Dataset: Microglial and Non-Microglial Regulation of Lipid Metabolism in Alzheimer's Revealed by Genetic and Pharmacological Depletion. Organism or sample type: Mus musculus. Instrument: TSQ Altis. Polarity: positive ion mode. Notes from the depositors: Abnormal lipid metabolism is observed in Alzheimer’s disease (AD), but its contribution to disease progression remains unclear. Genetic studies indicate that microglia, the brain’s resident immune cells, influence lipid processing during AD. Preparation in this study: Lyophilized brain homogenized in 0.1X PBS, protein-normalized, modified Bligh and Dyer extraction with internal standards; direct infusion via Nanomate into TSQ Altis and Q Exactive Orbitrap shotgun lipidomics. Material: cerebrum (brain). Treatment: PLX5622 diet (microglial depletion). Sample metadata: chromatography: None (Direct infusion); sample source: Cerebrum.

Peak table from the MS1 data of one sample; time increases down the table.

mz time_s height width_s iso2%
945.4 349 2.7e5 14 -
619.0 349 2.6e5 9 -
891.3 349 2.4e5 13 -
668.0 349 2.3e5 18 -
612.4 349 2.0e5 30 -
873.8 350 3.3e5 34 -
922.4 350 3.0e5 24 -
984.9 350 2.9e5 42 -
987.9 350 2.8e5 14 -
907.3 350 2.7e5 8 -
875.3 350 2.6e5 8 -
947.0 350 2.6e5 10 -
918.9 350 2.5e5 14 -
617.7 350 1.6e5 6 -
669.1 351 3.3e5 6 -
989.3 351 3.2e5 11 -
605.4 351 3.1e5 63 -
663.4 351 3.0e5 14 -
654.8 351 2.9e5 6 -
952.5 351 2.8e5 27 -
902.3 351 2.7e5 6 -
934.2 351 2.4e5 15 -
894.1 352 3.0e5 35 -
960.8 352 2.6e5 14 -
904.0 352 2.4e5 14 -
867.1 352 2.4e5 16 -
618.6 352 2.2e5 35 -
656.1 352 2.1e5 15 -
729.4 353 3.1e5 18 -
989.7 353 2.8e5 42 -
965.6 353 2.8e5 44 -
998.9 353 2.5e5 26 -
949.5 353 2.5e5 7 -
640.4 353 2.4e5 6 -
706.7 353 2.3e5 6 -
607.4 353 2.2e5 63 -
917.4 354 2.6e5 22 -
641.7 354 2.4e5 23 -
614.3 354 2.3e5 17 -
666.5 354 2.2e5 27 -
872.2 354 1.7e5 6 -
962.5 354 3.0e5 25 -
971.9 354 2.6e5 19 -
979.0 354 2.5e5 23 -
887.2 355 3.2e5 11 -
600.9 355 3.2e5 6 -
994.3 355 2.9e5 11 -
992.9 355 2.8e5 17 -
950.7 355 2.6e5 13 -
636.1 355 1.9e5 38 -
720.3 356 2.8e5 36 -
667.1 356 2.3e5 6 -
618.1 356 2.0e5 6 -
970.2 357 3.2e5 34 -
905.6 357 3.0e5 48 -
924.5 357 3.0e5 314 -
963.5 357 2.7e5 20 -
994.7 357 2.5e5 10 -
879.9 358 3.1e5 27 -
958.3 358 2.9e5 10 -
686.7 358 2.8e5 24 -
923.7 358 2.8e5 12 -
988.8 358 2.8e5 23 -
975.2 358 2.7e5 18 -
962.1 358 2.7e5 26 -
955.3 358 2.6e5 24 -
997.2 358 2.2e5 6 -
640.2 358 2.1e5 9 -
616.2 358 1.7e5 6 -
881.6 358 3.2e5 18 -
865.8 358 3.2e5 10 -
965.1 358 3.1e5 19 -
967.8 358 3.0e5 26 -
661.9 358 2.7e5 10 -
879.1 359 3.1e5 4 -
641.1 359 2.8e5 25 -
927.1 359 2.8e5 14 -
928.5 360 3.1e5 55 -
912.9 360 3.0e5 6 -
932.3 360 2.8e5 51 -
957.6 360 2.7e5 44 -
996.2 360 2.4e5 22 -
935.9 361 3.1e5 17 -
945.7 361 2.8e5 14 -
871.2 361 2.8e5 5 -
908.3 361 1.9e5 8 -
658.1 361 1.6e5 6 -
715.1 361 1.5e5 5 -
613.4 362 2.8e5 54 -
949.2 362 2.8e5 15 -
981.7 362 2.8e5 75 -
728.9 362 2.5e5 11 -
966.4 362 2.5e5 18 -
989.2 362 2.5e5 18 -
998.1 362 2.3e5 30 -
664.4 362 2.1e5 26 -
639.8 362 1.7e5 6 -
885.8 362 3.4e5 32 -
633.6 362 3.0e5 71 -
615.9 362 2.8e5 14 -
671.5 362 2.6e5 42 -
610.6 362 2.3e5 23 -
983.7 362 2.2e5 13 -
649.9 362 2.0e5 19 -
642.0 362 1.9e5 11 -
962.7 363 3.3e5 46 -
690.5 363 3.3e5 34 -
981.2 363 2.9e5 23 -
612.7 363 2.0e5 27 -
666.0 363 1.9e5 9 -
950.4 364 3.1e5 13 -
966.9 364 3.1e5 22 -
874.5 364 3.0e5 23 -
939.7 364 3.0e5 10 -
968.7 364 2.8e5 43 -
957.9 364 2.6e5 41 -
955.6 364 2.6e5 9 -
935.1 364 2.6e5 6 -
705.0 364 2.5e5 10 -
604.1 364 2.5e5 16 -
921.3 364 2.5e5 27 -
665.5 364 2.1e5 26 -
859.7 365 3.2e5 6 -
872.9 365 3.1e5 5 -
958.7 365 3.0e5 11 -
952.8 365 3.0e5 10 -
617.2 365 1.6e5 5 -
677.5 366 3.2e5 12 -
877.4 366 3.1e5 6 -
987.6 366 2.8e5 8 -
620.5 366 2.1e5 26 -
908.6 366 3.3e5 51 -
917.0 366 2.7e5 14 -
955.2 366 2.7e5 10 -
643.1 366 2.6e5 30 -
930.3 366 2.6e5 37 -
875.3 366 2.2e5 5 -
858.0 366 2.0e5 8 -
902.5 367 3.3e5 34 -
946.7 367 3.2e5 36 -
729.3 367 3.1e5 8 -
915.4 367 3.0e5 9 -
667.1 367 2.8e5 18 -
939.1 367 2.8e5 14 -
902.1 368 2.9e5 22 -
973.2 368 2.4e5 10 -
720.6 369 3.2e5 64 -
648.2 369 3.2e5 7 -
651.1 369 3.1e5 23 -
921.7 369 3.0e5 33 -
992.0 369 2.9e5 30 -
895.9 369 2.7e5 3 -
964.1 369 2.6e5 15 -
925.4 369 2.6e5 36 -
928.1 369 2.4e5 7 -
611.6 369 1.9e5 12 -
912.2 370 3.3e5 7 -
906.6 370 3.2e5 28 -
987.3 370 2.5e5 16 -
686.2 370 2.3e5 9 -
640.4 370 2.2e5 28 -
948.6 370 3.2e5 105 -
887.6 370 3.2e5 39 -
607.0 370 2.2e5 15 -
893.1 370 2.2e5 6 -
610.1 370 2.1e5 14 -
976.8 371 3.1e5 18 -
926.7 372 2.7e5 17 -
975.1 372 2.7e5 7 -
928.9 372 2.5e5 27 -
619.5 372 2.4e5 13 -
655.8 372 2.2e5 8 -
713.0 373 2.7e5 10 -
643.7 373 2.4e5 25 -
625.9 373 2.3e5 17 -
609.6 373 1.9e5 17 -
950.8 374 2.6e5 14 -
909.8 374 2.6e5 6 -
965.5 374 2.6e5 6 -
974.2 374 2.5e5 6 -
922.2 374 2.5e5 22 -
972.7 374 3.0e5 67 -
961.5 374 3.0e5 23 -
901.7 374 2.9e5 10 -
944.8 374 2.9e5 36 -
958.3 374 2.7e5 9 -
647.8 374 2.5e5 10 -
922.7 375 3.3e5 49 -
944.7 375 3.1e5 22 -
703.9 375 3.1e5 6 -
894.0 375 2.9e5 10 -
639.6 375 2.8e5 11 -
936.9 375 2.8e5 15 -
744.2 375 2.7e5 7 -
887.3 375 2.7e5 12 -
997.9 375 2.6e5 12 -
993.1 375 2.4e5 33 -
979.3 375 2.3e5 13 -
644.4 375 2.2e5 10 -
665.1 375 2.1e5 12 -
932.8 376 3.2e5 41 -
943.1 376 2.8e5 15 -
601.9 376 2.7e5 17 -
995.9 376 2.5e5 16 -
619.1 376 2.5e5 12 -
702.8 376 2.5e5 12 -
638.6 376 2.2e5 4 -
991.1 377 2.5e5 22 -
892.5 378 3.3e5 54 -
721.1 378 3.0e5 7 -
969.3 378 2.9e5 14 -
928.1 378 2.8e5 16 -
939.2 378 2.5e5 7 -
641.8 378 2.2e5 12 -
857.0 378 3.0e5 9 -
903.2 378 2.4e5 24 -
605.9 378 2.1e5 10 -
678.8 378 2.0e5 5 -
605.1 379 2.7e5 9 -
642.4 379 2.4e5 43 -
660.6 379 2.3e5 18 -
661.4 380 3.3e5 23 -
901.4 380 3.2e5 30 -
639.4 380 3.1e5 37 -
890.0 380 3.0e5 7 -
873.9 380 3.0e5 12 -
945.4 380 2.8e5 8 -
895.0 380 2.6e5 10 -
977.2 380 2.4e5 14 -
994.3 380 2.4e5 13 -
664.6 380 2.2e5 6 -
658.9 380 2.1e5 5 -
929.2 380 2.1e5 3 -
716.8 381 2.9e5 6 -
684.9 381 2.4e5 9 -
615.8 381 2.1e5 9 -
909.1 382 2.9e5 6 -
702.6 382 2.6e5 5 -
984.0 382 2.4e5 16 -
935.5 382 3.0e5 80 -
977.6 382 3.0e5 51 -
978.5 382 3.0e5 188 -
603.0 382 2.7e5 9 -
967.4 382 2.5e5 26 -
905.3 382 2.4e5 4 -
628.9 382 2.4e5 20 -
663.2 382 2.3e5 11 -
611.7 382 2.1e5 8 -
665.5 382 2.0e5 17 -
941.5 383 3.0e5 26 -
659.5 383 3.0e5 49 -
933.9 383 2.8e5 35 -
985.7 383 2.7e5 4 -
873.0 383 2.5e5 14 -
663.5 383 2.5e5 44 -
603.8 384 3.2e5 7 -
930.5 384 3.0e5 20 -
952.4 384 2.9e5 22 -
686.6 384 2.8e5 25 -
898.9 385 3.2e5 10 -
993.7 385 3.1e5 61 -
945.9 385 3.0e5 23 -
916.4 385 3.0e5 4 -
966.0 385 2.9e5 33 -
890.9 385 2.9e5 13 -
997.1 385 2.5e5 19 -
887.1 385 2.1e5 8 -
704.9 386 3.0e5 9 -
936.6 386 3.0e5 10 -
964.7 386 2.9e5 15 -
859.1 386 2.6e5 14 -
837.1 386 3.1e5 6 -
654.8 386 3.0e5 8 -
924.3 386 2.9e5 37 -
998.9 386 2.6e5 22 -
935.0 386 2.5e5 32 -
612.3 387 2.2e5 36 -
649.7 387 2.1e5 17 -
963.2 387 1.8e5 4 -
669.0 388 3.2e5 10 -
903.3 388 2.9e5 16 -
875.3 388 2.8e5 25 -
635.5 388 2.6e5 5 -
667.0 388 2.4e5 6 -
938.2 388 2.3e5 7 -
620.9 389 3.0e5 7 -
641.4 389 2.9e5 52 -
982.5 389 2.6e5 48 -
640.5 389 2.2e5 34 -
719.6 390 3.1e5 14 -
926.9 390 2.6e5 6 -
998.3 390 2.6e5 16 -
905.9 390 2.5e5 9 -
994.3 390 2.3e5 17 -
982.1 390 2.0e5 7 -
715.0 390 2.8e5 26 -
920.1 390 2.7e5 19 -
949.6 390 2.6e5 30 -
959.0 390 2.2e5 10 -
954.4 391 3.2e5 68 -
912.1 391 2.6e5 14 -
984.2 391 2.6e5 12 -
657.1 391 2.2e5 14 -
664.6 391 2.1e5 16 -
636.0 391 2.1e5 9 -
944.1 392 3.0e5 14 -
886.3 393 3.3e5 9 -
910.7 393 3.0e5 13 -
950.0 393 2.9e5 15 -
943.4 393 2.6e5 6 -
657.2 393 2.6e5 24 -
925.3 393 2.6e5 13 -
952.0 393 2.0e5 6 -
966.5 394 3.3e5 25 -
948.3 394 3.0e5 26 -
939.7 394 3.0e5 28 -
616.5 394 2.9e5 58 -
919.0 394 2.9e5 15 -
926.4 394 2.9e5 29 -
976.8 394 2.9e5 6 -
946.1 394 2.6e5 14 -
601.9 394 2.4e5 17 -
980.3 394 2.2e5 16 -
653.8 394 3.1e5 10 -
998.7 394 3.0e5 9 -
968.8 394 2.9e5 6 -
990.2 394 2.7e5 10 -
661.2 394 2.7e5 150 -
702.9 394 2.7e5 18 -
610.0 394 2.5e5 14 -
612.9 394 2.4e5 10 -
714.2 394 2.1e5 7 -
685.1 394 2.0e5 6 -
624.9 395 3.2e5 10 -
901.6 395 3.0e5 18 -
616.2 395 2.7e5 30 -
605.7 395 2.5e5 3 -
857.4 395 2.3e5 10 -
721.8 395 2.2e5 5 -
608.2 395 2.1e5 53 -
969.3 396 2.9e5 156 -
956.5 396 2.3e5 13 -
657.9 396 1.9e5 9 -
881.2 397 3.0e5 14 -
889.2 397 2.9e5 14 -
945.1 397 2.8e5 6 -
964.4 397 2.8e5 9 -
935.9 397 2.7e5 11 -
620.3 397 2.6e5 24 -
991.4 397 2.5e5 14 -
919.5 398 3.0e5 47 -
917.8 398 3.0e5 32 -
729.0 398 2.9e5 16 -
671.6 398 2.8e5 22 -
904.1 398 2.8e5 10 -
949.2 398 2.7e5 22 -
950.2 398 2.7e5 14 -
973.9 398 2.5e5 15 -
607.5 398 2.4e5 10 -
615.1 398 2.4e5 10 -
608.7 398 2.3e5 12 -
880.3 398 3.2e5 10 -
976.5 398 3.0e5 61 -
988.5 398 2.8e5 28 -
878.0 398 2.8e5 12 -
665.9 398 2.2e5 26 -
955.7 399 3.2e5 32 -
704.1 399 3.0e5 6 -
906.4 399 3.0e5 6 -
939.4 399 3.0e5 15 -
728.2 399 2.9e5 144 -
887.1 399 2.8e5 9 -
963.0 399 2.8e5 6 -
617.4 399 2.7e5 38 -
987.9 399 2.6e5 17 -
982.0 399 1.7e5 6 -
711.8 400 3.3e5 5 -
952.2 400 2.9e5 5 -
943.1 400 2.9e5 9 -
656.5 400 2.5e5 33 -
921.4 401 2.9e5 37 -
719.2 401 2.9e5 6 -
971.9 401 2.8e5 38 -
646.4 401 2.5e5 13 -
873.5 402 3.1e5 5 -
613.3 402 2.6e5 5 -
660.3 402 2.6e5 10 -
918.1 402 2.3e5 6 -
668.0 402 1.8e5 13 -
880.0 402 2.9e5 12 -
953.8 402 2.9e5 24 -
940.8 402 2.9e5 18 -
944.5 402 2.9e5 18 -
686.7 402 2.8e5 3 -
980.0 402 2.3e5 8 -
685.0 402 2.1e5 15 -
987.3 402 2.0e5 8 -
991.0 402 1.9e5 6 -
712.9 403 3.3e5 10 -
639.0 403 3.2e5 23 -
